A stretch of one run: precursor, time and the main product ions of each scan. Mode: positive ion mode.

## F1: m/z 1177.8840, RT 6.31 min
peak_mz:
340.2752,357.2776,357.3297,358.2805,359.2800,375.2887,376.2903,749.5729,785.5875,786.5920
INTENSITY:
54,999,54,316,92,383,100,68,191,143

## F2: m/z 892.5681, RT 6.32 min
peak_mz:
357.2828,359.2567,360.2706,482.2606,483.2679,485.1919,500.2757,501.2769,502.2839,504.4614
INTENSITY:
71,178,95,266,77,64,999,233,138,88

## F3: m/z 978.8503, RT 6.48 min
peak_mz:
337.2731,338.2766,361.2713,478.2915,479.2944,500.2714,501.2729,502.2903,503.2921,520.3327
INTENSITY:
320,262,543,999,246,956,656,906,255,417

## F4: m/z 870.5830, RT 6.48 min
peak_mz:
184.0777,337.2747,337.3318,338.2758,478.2908,483.2453,542.3184,542.3696,543.3157,558.3123
INTENSITY:
177,999,179,510,531,203,817,189,222,149

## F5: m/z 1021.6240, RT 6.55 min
peak_mz:
184.0755,478.2923,520.3420,542.3212,543.3223,544.3368,545.3423,546.3470,566.3256,568.3273
INTENSITY:
424,38,135,149,49,999,279,76,34,37

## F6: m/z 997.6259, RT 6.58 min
peak_mz:
104.1124,184.0759,361.2689,478.2950,500.2723,502.2928,520.3389,521.3423,522.3516,526.2913
INTENSITY:
120,78,52,73,57,43,999,268,59,69

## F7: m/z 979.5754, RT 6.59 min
peak_mz:
361.2724,460.2763,478.2902,479.2915,484.2773,485.2831,500.2731,502.2914,503.2945,504.2907
INTENSITY:
219,128,825,146,109,106,131,999,291,107

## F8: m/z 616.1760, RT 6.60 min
peak_mz:
84.0517,133.0887,261.1474,313.2706,474.3332,485.3671,557.1647,558.1630,614.1893,616.1740
INTENSITY:
105,111,94,133,98,97,320,94,117,999

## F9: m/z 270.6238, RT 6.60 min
peak_mz:
81.0933,92.0663,119.0536,136.9350,154.9444,156.1799,158.1938,185.1328,190.9687,192.9608
INTENSITY:
516,365,381,999,516,365,821,381,370,451

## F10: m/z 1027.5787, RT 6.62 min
peak_mz:
104.1109,361.2698,502.2919,503.2905,520.3384,521.3404,522.3422,526.2886,527.2933,528.2941
INTENSITY:
184,259,340,293,731,514,327,999,195,183

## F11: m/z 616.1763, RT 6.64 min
peak_mz:
98.9850,104.1106,207.1100,284.1909,286.0648,557.1543,557.2570,558.1696,614.1799,616.1735
INTENSITY:
118,232,143,118,135,367,133,344,205,999

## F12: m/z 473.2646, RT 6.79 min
peak_mz:
83.0942,138.0693,140.9855,195.0032,300.2695,313.2713,415.2234,416.2350,433.2292,434.2389
INTENSITY:
140,144,134,126,134,411,138,157,999,315

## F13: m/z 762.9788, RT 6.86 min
peak_mz:
104.1107,104.1306,187.1070,253.1056,496.3373,515.3096,518.3196,519.3263,522.3192,762.9703
INTENSITY:
160,73,73,69,109,60,999,199,60,256

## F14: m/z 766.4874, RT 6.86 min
peak_mz:
104.1112,105.1187,459.2567,486.2872,496.3429,515.3218,518.3190,519.3189,521.3338,545.3359
INTENSITY:
390,130,283,127,230,196,999,309,130,127

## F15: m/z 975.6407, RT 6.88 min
peak_mz:
104.1152,184.0770,356.1945,488.2489,496.3369,496.3970,497.3457,518.3236,534.2968,544.3316
INTENSITY:
231,167,143,205,999,181,265,353,150,160

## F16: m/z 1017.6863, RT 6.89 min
peak_mz:
104.1135,184.0713,478.3217,496.3379,497.3529,510.3452,518.3183,522.3527,545.3421,1017.6903
INTENSITY:
261,359,182,999,326,192,554,616,201,276

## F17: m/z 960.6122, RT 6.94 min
peak_mz:
339.2902,340.2888,462.2979,463.2997,480.3059,480.3673,481.3119,522.3513,524.2736,544.3332
INTENSITY:
332,74,165,70,999,66,189,146,80,74

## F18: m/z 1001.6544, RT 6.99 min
peak_mz:
104.1115,184.0749,184.1010,480.3409,482.3589,522.3519,523.3585,524.3703,544.3373,545.3361
INTENSITY:
98,85,52,63,107,999,347,87,176,112

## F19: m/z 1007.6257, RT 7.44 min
peak_mz:
341.3041,482.3236,483.3266,504.3117,524.3710,525.3718,526.2870,526.3734,527.2900,528.2985
INTENSITY:
395,999,319,212,806,282,585,199,274,159

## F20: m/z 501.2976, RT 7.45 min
peak_mz:
120.9700,265.2516,327.2883,341.3057,361.2697,381.3008,443.2517,444.2617,461.2635,462.2658
INTENSITY:
132,68,120,145,62,75,193,64,999,159

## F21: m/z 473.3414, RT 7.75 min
peak_mz:
109.0680,119.0862,137.0993,142.9502,194.1296,206.1358,231.0264,233.1553,420.9729,473.3437
INTENSITY:
139,163,137,158,147,137,137,150,147,999

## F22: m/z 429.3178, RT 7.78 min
peak_mz:
81.0790,95.0908,123.0491,132.1057,135.1190,165.0941,177.0947,324.3214,329.2545,429.3174
INTENSITY:
56,61,56,108,63,167,61,89,61,999

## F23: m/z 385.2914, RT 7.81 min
peak_mz:
114.0964,125.0793,228.7570,234.1002,234.1398,291.2243,324.3223,325.3272,327.0866,385.2901
INTENSITY:
54,57,66,77,55,54,69,114,54,999

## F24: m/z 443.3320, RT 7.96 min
peak_mz:
98.9929,114.0476,145.1005,156.0157,184.0823,195.1308,210.8661,251.1804,315.2762,443.3309
INTENSITY:
138,189,138,158,142,131,165,165,194,999

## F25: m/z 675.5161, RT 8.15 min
peak_mz:
80.9557,184.0751,206.1246,319.2245,320.2546,321.2397,322.2440,374.2617,377.2668,378.2694
INTENSITY:
66,95,80,195,70,999,185,66,538,188

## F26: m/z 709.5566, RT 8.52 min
peak_mz:
351.2466,353.2656,354.2687,355.2719,377.2650,378.2977,379.2819,380.2857,381.2900,383.2199
INTENSITY:
47,999,198,48,20,37,907,239,37,17

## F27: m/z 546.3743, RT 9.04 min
peak_mz:
121.0706,124.0478,262.1443,377.2141,434.2506,435.2527,457.2297,459.2935,544.3799,546.3801
INTENSITY:
166,175,187,235,432,168,183,159,238,999

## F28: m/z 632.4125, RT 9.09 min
peak_mz:
189.0891,293.2094,333.2574,377.2476,460.2714,520.2803,572.3911,573.3893,630.3950,632.4088
INTENSITY:
221,190,247,197,152,365,237,156,318,999

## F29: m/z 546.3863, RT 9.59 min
peak_mz:
70.9756,167.0782,183.0681,227.0945,228.1232,432.2383,434.2484,489.3225,544.3617,544.4207
INTENSITY:
321,363,608,424,302,627,999,321,485,363

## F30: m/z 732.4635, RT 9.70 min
peak_mz:
124.0896,156.9529,184.0734,260.1639,306.1734,307.1906,537.3883,672.4391,674.4412,732.4667
INTENSITY:
107,122,408,138,398,123,176,160,141,999

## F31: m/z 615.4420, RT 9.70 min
peak_mz:
98.0774,108.0572,125.0992,289.1990,291.1528,302.1389,305.1559,313.3085,439.2883,615.4426
INTENSITY:
116,112,116,103,124,107,105,121,110,999

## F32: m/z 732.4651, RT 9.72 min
peak_mz:
66.9290,89.0690,184.0773,306.1707,342.2532,419.3590,537.4021,620.3403,672.4361,732.4622
INTENSITY:
194,192,331,402,182,180,244,208,270,999

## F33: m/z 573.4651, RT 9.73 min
peak_mz:
143.0176,169.0253,195.1250,206.1243,239.2406,295.1451,445.3126,570.2645,570.3499,571.4136
INTENSITY:
204,149,199,182,151,165,146,175,156,999

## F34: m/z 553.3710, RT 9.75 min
peak_mz:
181.1194,183.0722,188.1007,208.1337,236.1288,251.1234,252.1213,366.2394,550.6278,551.6364
INTENSITY:
445,143,149,276,999,153,220,155,260,246

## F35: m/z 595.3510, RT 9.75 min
peak_mz:
143.0200,193.0896,209.0800,243.2016,249.1272,264.0818,287.1476,537.3948,538.3974,593.4010
INTENSITY:
157,157,145,143,175,152,141,999,254,234

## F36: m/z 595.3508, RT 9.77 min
peak_mz:
137.1413,197.0793,253.1246,267.2148,310.3116,351.1288,351.1717,383.2118,537.3901,538.3929
INTENSITY:
150,155,152,165,157,167,169,157,999,501

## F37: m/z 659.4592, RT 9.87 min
peak_mz:
117.0975,333.1423,417.2663,465.3334,487.3129,547.3431,548.3474,599.4420,600.4399,659.4599
INTENSITY:
180,135,227,190,153,150,178,260,139,999

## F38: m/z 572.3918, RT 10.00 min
peak_mz:
107.0554,248.1276,266.1382,288.1240,400.2477,460.2630,461.2711,512.3665,570.4357,572.3917
INTENSITY:
144,284,277,166,300,278,151,229,221,999

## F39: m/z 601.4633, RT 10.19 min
peak_mz:
197.0795,245.0032,321.2462,344.1983,409.2689,421.2507,433.3741,483.2285,543.4639,601.4648
INTENSITY:
127,137,131,129,123,125,127,123,123,999

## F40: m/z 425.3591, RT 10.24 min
peak_mz:
99.0919,125.1015,169.1185,247.7893,315.0834,324.3182,342.3306,387.3477,423.1993,425.3585
INTENSITY:
62,59,60,58,54,83,52,56,52,999

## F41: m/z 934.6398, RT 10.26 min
peak_mz:
415.1727,471.2324,527.2967,528.3019,581.2379,637.2970,639.4238,693.3660,749.4313,934.6405
INTENSITY:
562,721,999,560,365,651,443,863,467,476

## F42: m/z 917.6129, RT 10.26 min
peak_mz:
415.1759,471.2360,472.2365,527.3010,528.3054,581.2360,582.2369,637.3046,693.3572,731.4126
INTENSITY:
996,999,462,977,393,797,443,615,571,578

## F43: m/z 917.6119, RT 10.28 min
peak_mz:
415.1724,416.1757,471.2366,527.2994,563.2227,581.2283,619.2874,637.2962,693.3721,749.4199
INTENSITY:
324,203,420,999,313,397,255,340,317,264

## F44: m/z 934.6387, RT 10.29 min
peak_mz:
415.1754,471.2399,472.2490,527.3022,528.2996,581.2391,637.2970,693.3651,731.4070,749.4271
INTENSITY:
992,786,398,928,761,707,889,999,469,498

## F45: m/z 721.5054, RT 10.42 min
peak_mz:
309.1317,449.7544,495.2704,551.3228,607.3889,663.4431,664.4588,677.4458,685.4371,718.5014
INTENSITY:
124,115,196,335,405,236,350,110,999,132

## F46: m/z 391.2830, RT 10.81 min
peak_mz:
106.0686,134.1007,170.9824,181.1304,206.2074,273.1913,322.2476,323.2603,332.2155,389.2489
INTENSITY:
139,999,146,217,141,170,204,337,162,327

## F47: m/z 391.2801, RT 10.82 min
peak_mz:
123.1242,134.1018,138.8951,149.0305,180.1552,213.0308,227.0797,282.2144,323.2463,389.2434
INTENSITY:
644,999,655,806,698,634,687,644,634,935

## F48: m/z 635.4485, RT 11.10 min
peak_mz:
251.1237,303.8279,310.7936,466.2722,521.3192,523.3192,531.0877,587.4968,633.4359,635.4492
INTENSITY:
82,81,84,81,215,115,76,82,233,999

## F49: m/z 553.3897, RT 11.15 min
peak_mz:
133.1005,191.0681,313.1798,314.1861,315.1807,359.2140,550.6297,551.3656,551.6340,553.3889
INTENSITY:
162,141,999,180,180,145,833,149,359,264

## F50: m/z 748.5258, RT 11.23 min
peak_mz:
279.2632,308.9565,321.9303,341.1879,373.2227,445.2417,449.0289,689.5065,744.4913,748.5212
INTENSITY:
204,170,175,175,175,173,165,261,186,999

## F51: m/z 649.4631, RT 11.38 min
peak_mz:
139.0217,151.0408,211.0555,213.0782,365.2135,485.1618,536.3214,537.3401,647.4424,649.4648
INTENSITY:
132,157,198,325,140,132,139,171,698,999

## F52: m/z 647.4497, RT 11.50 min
peak_mz:
192.9634,193.0546,211.0710,213.0755,243.0813,287.0782,535.3367,587.4255,589.4313,647.4466
INTENSITY:
191,197,194,486,188,218,363,227,322,999

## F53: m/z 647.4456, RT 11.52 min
peak_mz:
148.9862,211.0607,229.1484,299.1928,475.3032,535.3166,580.0819,587.4265,645.4923,647.4439
INTENSITY:
135,214,131,175,242,209,147,375,147,999

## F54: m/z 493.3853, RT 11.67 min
peak_mz:
158.9666,210.1044,213.1378,269.1361,381.2574,382.2648,392.1902,478.8286,491.2962,493.3845
INTENSITY:
155,155,162,235,999,384,162,165,178,896

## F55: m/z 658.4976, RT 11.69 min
peak_mz:
225.0774,311.3012,432.2353,544.3621,545.3593,546.3755,595.6226,656.4858,656.5866,658.4958
INTENSITY:
158,97,170,154,101,177,97,386,135,999

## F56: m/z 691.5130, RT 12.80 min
peak_mz:
135.0038,193.0211,279.7924,365.8867,444.9618,577.3806,579.3964,689.4307,689.4981,691.5079
INTENSITY:
189,236,191,191,222,295,183,180,805,999

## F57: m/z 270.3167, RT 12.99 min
peak_mz:
82.0360,148.0896,195.1341,210.2176,213.1125,225.1254,226.0927,230.1443,255.1471,268.1458
INTENSITY:
165,408,145,160,168,175,145,999,160,147

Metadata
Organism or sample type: Mus musculus
Mass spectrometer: maXis
Study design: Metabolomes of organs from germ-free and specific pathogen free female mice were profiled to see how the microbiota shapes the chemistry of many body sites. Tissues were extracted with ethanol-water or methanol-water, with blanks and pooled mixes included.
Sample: sex: female; genotype: specific pathogen free; extract: ethanol-water (9:1); health: healthy; method: extraction ethanol-water (9:1); C18 positive ESI
Data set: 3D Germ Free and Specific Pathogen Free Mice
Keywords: mouse
